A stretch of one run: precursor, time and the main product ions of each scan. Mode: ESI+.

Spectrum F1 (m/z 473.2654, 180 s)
major (25-100%): 473.2674 | moderate (5-25%): 59.0629 / 88.1111 | minor (0-5%): 95.0917 / 413.2696 / 413.2954 / 420.3956 / 455.3076

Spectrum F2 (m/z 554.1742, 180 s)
major (25-100%): 355.0688 / 371.1011 | moderate (5-25%): 207.0321 / 223.0636 / 266.9990 / 281.0511 / 297.0828 / 519.1476 / 537.1531 / 554.1791

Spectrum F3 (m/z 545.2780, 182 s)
major (25-100%): 435.1681 / 545.2829 | moderate (5-25%): 183.0396 / 229.0016 / 379.1028

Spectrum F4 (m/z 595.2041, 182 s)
major (25-100%): 542.4738 / 560.4743 / 578.4943 | moderate (5-25%): 59.0631 / 256.9597 / 279.2349 / 391.3491 / 405.3742 / 406.3823 / 524.4384 / 524.4727 / 559.4751 / 577.4818 / 595.2074 | minor (0-5%): 317.1066 / 436.3500

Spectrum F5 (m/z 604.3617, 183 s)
major (25-100%): 323.2838 / 531.2800 / 544.3618 / 587.3126 | moderate (5-25%): 74.0957 / 119.0834 / 184.0783 / 324.2758 / 435.1607 / 436.1746 / 441.3129 / 531.2648 / 546.2855 / 587.3483 / 587.4223 / 587.4584

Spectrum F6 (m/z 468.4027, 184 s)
major (25-100%): 405.3677 / 415.3577 / 433.3665 / 451.3686 / 468.3992 | moderate (5-25%): 249.2527 / 283.1689 / 283.1815 / 293.2507 / 387.3659 / 408.0270 | minor (0-5%): 397.3410

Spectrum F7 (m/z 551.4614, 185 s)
major (25-100%): 515.4501 / 533.4617 / 551.4640 | moderate (5-25%): 373.3134 / 431.2606 / 491.2407 / 491.2575 / 491.2991 / 491.3371 / 497.4457 | minor (0-5%): 265.2226 / 279.2307

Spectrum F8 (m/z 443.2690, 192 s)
major (25-100%): 309.2094 / 323.2253 / 443.2651 | moderate (5-25%): 383.2476

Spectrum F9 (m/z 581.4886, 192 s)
major (25-100%): 301.1427 / 302.1490 / 581.4808 | moderate (5-25%): 59.0653 / 303.1528 / 521.2875 / 527.4811 / 545.4776 / 546.4849 / 563.4628 / 563.4949 / 564.4572 | minor (0-5%): 147.1115 / 219.1658 / 220.1788 / 285.2352 / 302.1697 / 303.1310 / 303.2382 / 367.2812 / 480.2014 / 525.3735 / 528.4725 / 545.5120

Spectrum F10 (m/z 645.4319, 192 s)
major (25-100%): 301.1393 | moderate (5-25%): 367.2810 / 585.3987 / 645.4280

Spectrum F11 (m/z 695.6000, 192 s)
major (25-100%): 351.3070 | moderate (5-25%): 580.5374 / 695.5995 | minor (0-5%): 635.4492

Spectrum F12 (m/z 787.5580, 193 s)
major (25-100%): 443.2660 / 787.5621 | moderate (5-25%): 309.2098 / 383.2471 / 635.4982 / 653.5111 / 727.5350 | minor (0-5%): 401.2566 / 667.5145

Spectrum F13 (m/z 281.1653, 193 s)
major (25-100%): 149.0225 / 150.0252 / 151.0277 | moderate (5-25%): 121.0276 / 206.0923 / 207.0896 / 281.1651

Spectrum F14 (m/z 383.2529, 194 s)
major (25-100%): 323.2257 / 383.2536 | moderate (5-25%): 301.1398

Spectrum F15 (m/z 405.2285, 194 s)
major (25-100%): 323.2247 / 405.2277 | moderate (5-25%): 345.2195 | minor (0-5%): 307.2612 / 323.2551 / 364.2527

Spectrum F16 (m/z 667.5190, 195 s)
major (25-100%): 323.2258 / 607.4979 / 667.5142 | moderate (5-25%): 309.2087 | minor (0-5%): 301.1393 / 383.2448

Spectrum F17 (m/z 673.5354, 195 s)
major (25-100%): 329.2414 / 673.5321 | moderate (5-25%): 367.2799 / 613.5142 | minor (0-5%): 613.4855

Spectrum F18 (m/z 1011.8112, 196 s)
major (25-100%): 667.5203 / 1011.8248 | moderate (5-25%): 727.4575 / 727.5358 | minor (0-5%): 309.2218 / 383.2482 / 951.7255

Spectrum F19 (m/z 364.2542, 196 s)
major (25-100%): 323.2245 / 329.2929 / 347.3094 | moderate (5-25%): 151.0978 / 281.1593 / 323.2466 / 327.2932 / 347.2143 / 347.2706 / 364.2560 | minor (0-5%): 346.3612

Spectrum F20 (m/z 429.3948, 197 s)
major (25-100%): 123.0805 / 165.0955 / 309.2500 / 383.3263 / 411.3346 / 412.3170 | moderate (5-25%): 59.0677 / 103.1357 / 309.1706 / 369.2610 / 394.3444 / 411.3647 / 412.1852 | minor (0-5%): 69.0794

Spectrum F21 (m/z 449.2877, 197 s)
major (25-100%): 59.0627 / 367.2808 / 389.2563 | moderate (5-25%): 414.3371

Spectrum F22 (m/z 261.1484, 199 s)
major (25-100%): 98.9763 / 140.0014 / 141.0047 / 158.9959 / 160.0368 | moderate (5-25%): 99.9781 / 141.0458 / 142.0420 / 159.0294 / 159.0374 / 159.9999 / 191.0968 / 201.0254 / 201.0582 / 243.1538 / 244.1981 / 261.1511 | minor (0-5%): 54.9863

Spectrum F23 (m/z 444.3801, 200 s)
major (25-100%): 59.0626 / 444.3803 | moderate (5-25%): 324.2305 | minor (0-5%): 185.1155 / 309.2103 / 310.2146 / 323.2238 / 381.3742 / 383.2575 / 384.2320 / 384.2561 / 409.3622 / 427.1258 / 427.3276 / 427.3649 / 427.3835

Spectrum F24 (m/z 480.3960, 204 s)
major (25-100%): 88.1114 / 167.9942 / 480.3954 | moderate (5-25%): 89.1170 / 326.3436 / 414.2692 / 444.3924 / 445.3714 / 462.2416 / 462.2579 / 463.3801 / 463.4048 | minor (0-5%): 59.0632 / 72.0472 / 90.1162

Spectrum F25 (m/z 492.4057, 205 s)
major (25-100%): 102.1264 / 492.4026 | moderate (5-25%): 101.1090 / 419.2363 / 457.3385 / 475.3148

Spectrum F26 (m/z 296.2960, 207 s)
major (25-100%): 149.0226 | moderate (5-25%): 205.0857 / 279.1592 / 296.2950

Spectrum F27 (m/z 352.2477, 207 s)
major (25-100%): 74.0976 / 352.2508 | moderate (5-25%): 59.0649 / 102.0910 / 279.0946 / 317.2010 / 334.1544 / 335.3009 | minor (0-5%): 109.1019

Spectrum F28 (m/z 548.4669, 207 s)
major (25-100%): 119.0843 / 531.2762 / 531.4481 / 548.4589 | moderate (5-25%): 243.0918 / 251.2006 / 279.2296 / 397.2133 / 411.1675 / 411.1882 / 489.2477 / 513.4153 / 513.4497 / 531.4260 / 532.2852 | minor (0-5%): 215.1865

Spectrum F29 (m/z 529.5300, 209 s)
major (25-100%): 256.2631 / 529.5303

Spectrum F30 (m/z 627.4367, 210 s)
major (25-100%): 627.4412 | moderate (5-25%): 493.3797 / 567.2543 / 567.3864 | minor (0-5%): 59.0642 / 97.0760 / 175.1198 / 237.0903 / 301.1405 / 379.2025 / 413.2610 / 531.2327 / 567.3595 / 583.1124 / 610.5068

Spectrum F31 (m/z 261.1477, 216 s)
major (25-100%): 98.9749 | moderate (5-25%): 99.9807 / 140.0038 / 158.9958 / 159.0398 / 159.0836 / 159.9954 / 160.0397 / 178.0588 / 201.0608 / 226.1449 | minor (0-5%): 160.0066 / 220.0490

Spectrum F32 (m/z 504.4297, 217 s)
major (25-100%): 428.3666 / 446.3779 / 504.4245 | moderate (5-25%): 391.2783 / 469.3516 | minor (0-5%): 149.0217

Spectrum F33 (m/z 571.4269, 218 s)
major (25-100%): 571.4289 | moderate (5-25%): 413.2710 / 562.9157 / 563.4113 | minor (0-5%): 89.0608 / 133.0852 / 177.1113 / 221.1374 / 265.1635 / 341.3387 / 353.2266 / 385.3651 / 428.2691 / 490.4608 / 500.4513 / 518.4751 / 536.4529 / 536.4753 / 547.3341 / 554.3875 / 554.4968

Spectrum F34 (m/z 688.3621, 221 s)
major (25-100%): 391.2849 / 551.2838 / 671.3442 / 688.3671 | moderate (5-25%): 149.0222 / 150.0277 / 279.1584 / 280.1613 / 281.1634 / 285.1716 / 392.2870 / 393.2917 / 431.2289 / 483.3636 / 503.3047 / 549.2742 / 653.4822 | minor (0-5%): 105.0700 / 119.0501 / 167.0330 / 206.0912 / 271.1388 / 309.2427 / 391.1935 / 395.2061 / 403.2138 / 411.2147 / 415.2085 / 483.1868 / 511.2598 / 625.4685 / 628.3715 / 652.3701 / 653.4508 / 671.4842

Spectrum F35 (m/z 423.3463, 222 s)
major (25-100%): 251.0418 / 322.2065 / 405.3597 / 406.3578 | moderate (5-25%): 59.0617 / 70.0656 / 149.0293 / 165.1673 / 214.9775 / 259.0059 | minor (0-5%): 145.1122

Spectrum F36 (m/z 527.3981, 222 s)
major (25-100%): 518.8900 / 527.4037 | moderate (5-25%): 89.0598 / 177.1110 / 384.2314 / 519.3892 | minor (0-5%): 133.0833 / 221.1392 / 239.1549 / 341.3425 / 362.2164 / 385.3622 / 416.0126 / 492.3708 / 492.4554 / 503.3219 / 525.7279

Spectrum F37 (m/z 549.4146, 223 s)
major (25-100%): 489.2492 / 540.8962 / 549.4141 | moderate (5-25%): 89.0609 / 133.0855 / 177.1116 / 221.1357 / 252.2060 / 317.1031 / 341.3377 / 355.7890 / 377.1284 / 531.4418 / 532.2769 / 532.4459 / 541.4041 / 547.3201 | minor (0-5%): 117.0860 / 119.0853 / 134.0694 / 199.1282 / 204.9776 / 271.1101 / 317.1211 / 317.7076 / 353.2113 / 489.2906 / 490.2388 / 490.2560 / 496.4081 / 503.3077 / 507.2576 / 514.4303 / 532.2430 / 532.3074 / 532.4042

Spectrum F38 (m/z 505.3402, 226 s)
major (25-100%): 496.8763 | moderate (5-25%): 59.0623 / 89.0612 / 133.0848 / 177.1090 / 221.1372 / 362.2194 / 370.7358 / 391.2864 / 429.3668 / 447.3795 / 488.3583 / 497.3839 | minor (0-5%): 149.0199 / 385.3818 / 487.4066

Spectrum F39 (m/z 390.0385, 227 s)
major (25-100%): 223.2020 / 313.2692 / 349.0606 / 355.2861 / 373.3151 / 373.3304 | moderate (5-25%): 88.1150 / 129.0535 / 130.0564 / 307.1651 / 307.1849 | minor (0-5%): 279.1563

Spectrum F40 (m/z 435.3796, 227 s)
major (25-100%): 88.1130 / 261.0413 / 301.1410 / 375.2154 / 377.1302 / 400.3426 / 417.3214 / 417.3519 / 417.3734 / 417.3827 / 418.1876 | moderate (5-25%): 59.0589 / 133.0645 / 149.1361 / 157.0816 / 157.1400 / 161.1282 / 217.0519 / 238.1486 / 269.0157 / 352.2094 / 375.2673 / 377.1960 / 394.3097 / 400.3248

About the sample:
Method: QTOF positive mode
Run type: pooled QC
Study: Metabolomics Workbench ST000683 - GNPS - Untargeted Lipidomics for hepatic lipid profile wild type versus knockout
